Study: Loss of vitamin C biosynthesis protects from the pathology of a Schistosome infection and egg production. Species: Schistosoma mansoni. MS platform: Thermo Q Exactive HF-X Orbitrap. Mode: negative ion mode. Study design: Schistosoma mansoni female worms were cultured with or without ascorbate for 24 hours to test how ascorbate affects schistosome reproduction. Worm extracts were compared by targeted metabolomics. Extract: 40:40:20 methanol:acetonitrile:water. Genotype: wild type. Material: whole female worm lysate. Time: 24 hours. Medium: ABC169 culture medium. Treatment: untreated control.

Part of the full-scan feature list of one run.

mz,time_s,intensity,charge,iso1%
499.107,489,1.3e5,-,-
683.225,489,1.2e5,-,-
108.045,489,1.2e5,-,-
423.030,489,1.1e5,-,-
599.193,489,1.1e5,-,-
545.183,489,1.1e5,-,-
244.965,489,1.0e5,-,-
272.089,490,2.2e6,1,11
110.985,490,1.3e6,-,-
307.075,490,4.1e5,-,-
188.963,490,3.3e5,-,-
403.555,490,2.9e5,-,-
367.990,490,2.7e5,-,-
499.204,490,2.5e5,-,-
670.174,490,2.0e5,-,-
216.135,490,1.9e5,-,-
635.142,490,1.9e5,-,-
301.966,490,1.8e5,-,-
686.149,490,1.3e5,-,-
131.071,490,1.3e5,-,-
328.058,492,2.0e6,1,13
344.032,492,8.4e5,-,-
254.078,492,3.5e5,-,-
240.970,492,2.5e5,-,-
159.066,492,2.4e5,-,-
266.940,492,2.3e5,-,-
248.097,492,1.8e5,-,-
480.183,492,1.6e5,-,-
76.520,492,1.6e5,-,-
146.059,492,1.5e5,-,-
94.030,492,1.4e5,-,-
648.192,492,1.4e5,-,-
142.996,492,1.3e5,-,-
275.089,492,1.1e5,-,-
184.002,493,3.5e5,-,-
210.088,493,2.6e5,-,-
228.099,493,2.1e5,-,-
526.117,493,1.5e5,-,-
160.007,493,1.4e5,-,-
200.056,493,1.2e5,-,-
